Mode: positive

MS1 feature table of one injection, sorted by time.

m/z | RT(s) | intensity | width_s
754.714 | 1066 | 1.9e1 | 3
391.294 | 1066 | 1.4e1 | 5
147.982 | 1066 | 1.2e1 | 7
581.571 | 1067 | 3.7e1 | 3
645.601 | 1067 | 3.3e1 | 4
600.558 | 1067 | 2.2e1 | 4
654.692 | 1067 | 1.7e1 | 5
541.448 | 1067 | 1.1e1 | 3
768.707 | 1067 | 1.1e1 | 3
567.556 | 1067 | 3.3e1 | 5
339.351 | 1067 | 1.4e1 | 2
669.616 | 1068 | 2.5e1 | 4
475.739 | 1070 | 3.2e1 | 4
376.795 | 1070 | 3.1e1 | 2
246.867 | 1070 | 2.4e1 | 4
391.788 | 1071 | 3.6e1 | 4
124.958 | 1072 | 2.5e1 | 6
313.822 | 1072 | 3.6e1 | 5
458.746 | 1072 | 2.6e1 | 3
399.827 | 1072 | 2.3e1 | 3
214.899 | 1072 | 2.3e1 | 5
153.012 | 1073 | 1.3e1 | 3
425.772 | 1073 | 3.0e1 | 2
280.923 | 1073 | 1.6e1 | 5
371.835 | 1073 | 1.4e1 | 5
129.954 | 1074 | 2.2e1 | 8
411.779 | 1074 | 1.0e1 | 4
460.783 | 1074 | 1.0e1 | 2
356.817 | 1074 | 1.2e1 | 3
488.729 | 1074 | 8.1e0 | 3
420.796 | 1075 | 3.5e1 | 9
163.992 | 1075 | 2.0e1 | 6
166.983 | 1075 | 1.0e1 | 3
110.521 | 1076 | 3.7e1 | 14
294.867 | 1076 | 2.5e1 | 9
300.909 | 1076 | 2.5e1 | 4
102.015 | 1076 | 1.1e1 | 3
464.711 | 1076 | 5.1e0 | 4
299.911 | 1076 | 3.4e1 | 7
117.938 | 1076 | 2.9e1 | 7
127.968 | 1076 | 1.9e1 | 10
378.787 | 1077 | 7.4e0 | 2
184.982 | 1077 | 3.2e1 | 5
256.896 | 1077 | 3.0e1 | 4
131.971 | 1078 | 1.8e1 | 5
206.430 | 1078 | 8.1e0 | 5
144.988 | 1078 | 2.4e1 | 3
425.783 | 1078 | 1.6e1 | 4
183.992 | 1079 | 3.1e1 | 9
127.461 | 1079 | 2.0e1 | 5
185.988 | 1079 | 1.1e1 | 6
293.856 | 1079 | 8.2e0 | 6
477.726 | 1079 | 8.1e0 | 4
146.981 | 1079 | 2.5e1 | 4
712.628 | 1079 | 8.1e0 | 4
186.426 | 1080 | 1.0e1 | 3
318.803 | 1081 | 2.6e1 | 4
597.659 | 1081 | 2.0e1 | 6
108.963 | 1081 | 7.1e0 | 9
122.968 | 1081 | 7.1e0 | 4
671.640 | 1081 | 4.6e0 | 4
100.513 | 1081 | 1.8e1 | 3
111.523 | 1081 | 1.1e1 | 7
125.470 | 1081 | 9.1e0 | 4
206.434 | 1081 | 9.1e0 | 3
254.867 | 1081 | 7.1e0 | 4
285.895 | 1082 | 2.1e1 | 3
238.376 | 1082 | 1.4e1 | 5
157.974 | 1082 | 5.1e0 | 5
276.898 | 1082 | 3.3e1 | 8
217.865 | 1082 | 2.0e1 | 6
146.973 | 1082 | 2.0e1 | 4
223.992 | 1082 | 1.1e1 | 3
110.978 | 1083 | 1.0e1 | 4
113.022 | 1083 | 5.1e0 | 6
256.894 | 1083 | 3.2e1 | 4
512.839 | 1083 | 3.0e1 | 5
153.958 | 1083 | 9.4e0 | 6
480.723 | 1084 | 3.1e1 | 11
218.874 | 1084 | 1.4e1 | 2
569.657 | 1084 | 8.1e0 | 4
165.452 | 1084 | 8.1e0 | 6
278.909 | 1084 | 7.1e0 | 3
105.963 | 1084 | 7.1e0 | 5
264.873 | 1084 | 8.1e0 | 6
268.893 | 1084 | 7.1e0 | 3
263.874 | 1085 | 3.3e1 | 3
332.885 | 1085 | 1.0e1 | 7
107.953 | 1085 | 4.1e0 | 5
530.714 | 1085 | 3.0e0 | 4
180.993 | 1085 | 1.2e1 | 4
124.960 | 1085 | 9.1e0 | 6
244.873 | 1086 | 3.4e1 | 8
318.801 | 1086 | 2.8e1 | 6
126.968 | 1086 | 2.1e1 | 4
153.002 | 1086 | 1.6e1 | 5
598.656 | 1087 | 9.1e0 | 7
206.438 | 1087 | 9.1e0 | 3
114.737 | 1087 | 3.0e0 | 5
131.972 | 1088 | 1.8e1 | 7
158.007 | 1088 | 9.1e0 | 7
146.990 | 1088 | 8.1e0 | 4
136.470 | 1088 | 6.1e0 | 4
480.713 | 1088 | 2.1e1 | 3
117.935 | 1089 | 1.8e1 | 7
193.926 | 1089 | 1.4e1 | 5
554.711 | 1089 | 6.1e0 | 4
184.990 | 1089 | 1.5e1 | 5
597.652 | 1089 | 1.1e1 | 4
242.884 | 1089 | 9.1e0 | 3
410.801 | 1090 | 1.1e1 | 4
100.509 | 1091 | 1.5e1 | 5
478.749 | 1091 | 9.0e0 | 4
125.968 | 1092 | 8.7e0 | 9
308.869 | 1092 | 6.1e0 | 3
103.956 | 1093 | 7.1e0 | 3
195.914 | 1093 | 5.1e0 | 5
330.788 | 1093 | 3.0e0 | 4
305.898 | 1094 | 1.6e1 | 4
102.017 | 1094 | 6.1e0 | 3
133.930 | 1094 | 3.0e0 | 6
480.728 | 1094 | 1.7e1 | 4
318.795 | 1094 | 1.6e1 | 3
193.921 | 1094 | 9.1e0 | 4
107.961 | 1094 | 4.1e0 | 3
118.945 | 1095 | 9.8e0 | 3
180.986 | 1095 | 6.1e0 | 4
140.995 | 1095 | 1.2e1 | 6
303.889 | 1096 | 1.7e1 | 7
101.969 | 1096 | 6.1e0 | 5
152.950 | 1096 | 2.0e0 | 5
113.818 | 1096 | 2.0e0 | 4
146.933 | 1096 | 4.1e0 | 7
109.019 | 1096 | 3.0e0 | 6
146.962 | 1097 | 7.1e0 | 5
103.951 | 1097 | 5.8e0 | 4
114.966 | 1098 | 3.5e1 | 4
247.870 | 1098 | 7.5e0 | 4
131.982 | 1098 | 6.5e0 | 4
176.981 | 1098 | 6.1e0 | 7
161.941 | 1098 | 2.0e0 | 5
453.801 | 1099 | 1.4e1 | 6
112.956 | 1099 | 1.3e1 | 3
165.457 | 1099 | 6.1e0 | 4
171.996 | 1099 | 9.1e0 | 3
253.853 | 1099 | 5.1e0 | 4
266.886 | 1099 | 3.0e0 | 5
153.005 | 1099 | 2.0e0 | 5
129.953 | 1101 | 7.2e0 | 5
287.890 | 1101 | 2.4e1 | 8
512.825 | 1101 | 1.2e1 | 4
235.874 | 1101 | 1.2e1 | 4
305.884 | 1101 | 8.1e0 | 4
124.964 | 1102 | 7.1e0 | 3
100.964 | 1102 | 3.0e0 | 5
144.983 | 1102 | 8.1e0 | 8
114.968 | 1103 | 2.7e1 | 7
140.991 | 1103 | 9.7e0 | 5
160.963 | 1103 | 9.1e0 | 2
376.791 | 1103 | 3.0e0 | 3
122.964 | 1103 | 2.0e0 | 5
100.514 | 1103 | 1.0e1 | 8
117.939 | 1104 | 2.0e1 | 3
291.869 | 1104 | 7.1e0 | 3
158.006 | 1105 | 8.1e0 | 7
102.088 | 1105 | 5.1e0 | 3
230.885 | 1105 | 3.0e0 | 4
101.967 | 1105 | 5.1e0 | 5
209.948 | 1105 | 2.0e0 | 5
263.874 | 1106 | 3.0e1 | 5
184.997 | 1106 | 9.1e0 | 5
163.952 | 1106 | 7.1e0 | 4
169.985 | 1106 | 6.1e0 | 6
109.961 | 1106 | 3.0e0 | 5
139.965 | 1107 | 3.7e1 | 12
318.803 | 1107 | 6.1e0 | 4
265.854 | 1107 | 4.1e0 | 2
486.714 | 1107 | 2.0e0 | 4
135.947 | 1108 | 1.7e1 | 3
414.759 | 1108 | 1.1e1 | 5
107.953 | 1108 | 8.1e0 | 8
406.793 | 1108 | 6.1e0 | 3
106.990 | 1109 | 2.0e0 | 7
117.936 | 1110 | 2.3e1 | 4
241.893 | 1110 | 1.8e1 | 6
154.995 | 1110 | 1.7e1 | 6
163.945 | 1110 | 1.5e1 | 4
115.963 | 1110 | 1.1e1 | 6
110.018 | 1110 | 9.1e0 | 3
100.513 | 1110 | 5.1e0 | 4
112.962 | 1111 | 2.0e1 | 6
131.928 | 1111 | 4.0e0 | 4
105.969 | 1111 | 3.0e0 | 2
408.798 | 1111 | 1.5e1 | 7
217.869 | 1111 | 7.1e0 | 6
408.790 | 1112 | 1.9e1 | 9
246.868 | 1112 | 3.2e1 | 3
100.933 | 1112 | 1.0e1 | 10
133.936 | 1112 | 4.1e0 | 3
138.986 | 1113 | 3.0e0 | 5
145.934 | 1113 | 3.1e1 | 5
114.972 | 1113 | 2.7e1 | 8
235.873 | 1113 | 1.1e1 | 4
141.003 | 1113 | 6.1e0 | 6
143.964 | 1114 | 3.7e1 | 13
147.956 | 1114 | 7.1e0 | 6
107.955 | 1115 | 1.3e1 | 8
233.872 | 1115 | 4.1e0 | 5
148.931 | 1115 | 2.0e0 | 3
125.968 | 1115 | 6.7e0 | 3
114.966 | 1116 | 1.2e1 | 4
135.947 | 1116 | 2.0e1 | 6
235.877 | 1117 | 1.3e1 | 5
304.893 | 1117 | 1.0e1 | 4
102.094 | 1117 | 7.1e0 | 20
161.969 | 1117 | 2.0e0 | 5
191.935 | 1119 | 4.1e0 | 5
146.941 | 1119 | 1.8e1 | 6
107.950 | 1119 | 1.1e1 | 4
169.980 | 1119 | 3.0e0 | 5
414.769 | 1120 | 3.1e0 | 5
156.968 | 1120 | 1.0e1 | 6
163.941 | 1120 | 9.1e0 | 7
201.008 | 1121 | 6.1e0 | 4
398.773 | 1121 | 5.1e0 | 4
138.978 | 1121 | 4.3e0 | 7
105.959 | 1121 | 3.0e0 | 4
218.873 | 1121 | 3.0e0 | 6
257.861 | 1122 | 3.0e0 | 4
117.939 | 1122 | 2.8e1 | 14
143.963 | 1123 | 3.4e1 | 8
111.971 | 1123 | 1.1e1 | 4
102.016 | 1123 | 3.0e0 | 10
151.945 | 1123 | 3.0e0 | 6
206.939 | 1123 | 2.0e0 | 5
107.956 | 1124 | 1.1e1 | 3
246.870 | 1125 | 2.4e1 | 12
176.972 | 1125 | 3.0e0 | 3
140.991 | 1125 | 9.9e0 | 5
105.951 | 1125 | 5.4e0 | 3
126.961 | 1125 | 4.1e0 | 4
145.930 | 1126 | 3.1e1 | 8
101.964 | 1126 | 6.1e0 | 3
114.969 | 1126 | 1.5e1 | 4
111.033 | 1127 | 6.1e0 | 3
287.897 | 1128 | 6.1e0 | 5
184.987 | 1128 | 6.1e0 | 3
258.893 | 1129 | 2.7e1 | 5
163.938 | 1129 | 9.1e0 | 4
107.953 | 1129 | 1.4e1 | 3
297.088 | 1129 | 4.1e0 | 5
289.896 | 1129 | 2.0e0 | 2
114.965 | 1131 | 1.3e1 | 3
124.958 | 1131 | 4.1e0 | 5
128.042 | 1131 | 3.0e0 | 5
149.959 | 1131 | 6.1e0 | 4
111.972 | 1132 | 9.1e0 | 4
156.976 | 1132 | 6.1e0 | 7
154.966 | 1132 | 9.1e0 | 4
412.776 | 1132 | 5.1e0 | 2
159.973 | 1133 | 1.6e1 | 5
114.974 | 1133 | 1.1e1 | 3
115.976 | 1133 | 5.1e0 | 5
408.793 | 1134 | 1.1e1 | 9
260.894 | 1135 | 4.1e0 | 5
146.941 | 1136 | 2.2e1 | 9
135.947 | 1136 | 2.8e1 | 7
258.884 | 1136 | 1.7e1 | 5
131.976 | 1136 | 4.1e0 | 5
187.957 | 1137 | 2.0e0 | 4
143.961 | 1137 | 3.5e1 | 18
185.984 | 1137 | 3.0e0 | 6
117.937 | 1138 | 3.1e1 | 18
101.971 | 1139 | 9.1e0 | 3
112.959 | 1139 | 7.1e0 | 4
263.868 | 1139 | 1.2e1 | 4
258.896 | 1140 | 1.9e1 | 5
297.093 | 1140 | 2.0e0 | 4
234.947 | 1140 | 2.0e0 | 5
139.965 | 1140 | 2.5e1 | 14
115.960 | 1141 | 5.7e0 | 4
412.775 | 1141 | 3.0e0 | 4
107.956 | 1142 | 1.7e1 | 13
102.091 | 1142 | 8.1e0 | 5
287.892 | 1142 | 4.1e0 | 6
101.958 | 1142 | 4.1e0 | 5
128.041 | 1142 | 3.0e0 | 5
193.928 | 1143 | 9.1e0 | 4
131.930 | 1143 | 4.1e0 | 7
117.940 | 1144 | 3.2e1 | 3
163.937 | 1144 | 1.6e1 | 5
135.949 | 1145 | 3.1e1 | 9
100.935 | 1145 | 1.1e1 | 7
186.962 | 1145 | 2.8e1 | 9
142.965 | 1145 | 1.8e1 | 9
263.873 | 1145 | 1.3e1 | 3
193.917 | 1145 | 5.1e0 | 5
453.788 | 1148 | 6.1e0 | 4
159.966 | 1149 | 1.0e1 | 5
195.919 | 1149 | 9.1e0 | 5
129.957 | 1149 | 3.0e0 | 6
163.939 | 1149 | 1.8e1 | 5
480.739 | 1149 | 5.1e0 | 3
408.788 | 1152 | 1.1e1 | 7
143.959 | 1152 | 2.9e1 | 3
145.935 | 1153 | 3.6e1 | 6
128.956 | 1153 | 3.4e1 | 3
140.968 | 1153 | 6.1e0 | 3
163.943 | 1154 | 1.6e1 | 6
159.972 | 1154 | 1.3e1 | 6
106.996 | 1154 | 7.1e0 | 5
105.956 | 1154 | 4.1e0 | 5
101.967 | 1155 | 4.1e0 | 3
135.947 | 1156 | 2.9e1 | 9
139.968 | 1156 | 1.5e1 | 5
114.971 | 1156 | 1.1e1 | 5
140.982 | 1157 | 6.1e0 | 3
100.933 | 1157 | 8.1e0 | 8
163.937 | 1158 | 1.5e1 | 5
165.055 | 1158 | 3.0e0 | 4
261.873 | 1158 | 3.0e0 | 5
186.959 | 1159 | 2.9e1 | 11
137.962 | 1159 | 3.0e0 | 4
146.945 | 1160 | 1.1e1 | 4
281.053 | 1160 | 5.1e0 | 3
138.964 | 1160 | 3.0e0 | 4
118.943 | 1160 | 3.5e1 | 12
114.963 | 1160 | 1.4e1 | 6
154.962 | 1160 | 5.1e0 | 7
274.879 | 1160 | 2.0e0 | 2
118.947 | 1162 | 3.4e1 | 5
304.914 | 1162 | 5.4e0 | 3
107.954 | 1163 | 2.0e1 | 8
101.966 | 1163 | 6.1e0 | 6
106.991 | 1163 | 4.1e0 | 7
241.884 | 1164 | 9.7e0 | 6
182.972 | 1164 | 1.2e1 | 4
111.971 | 1164 | 3.0e0 | 4
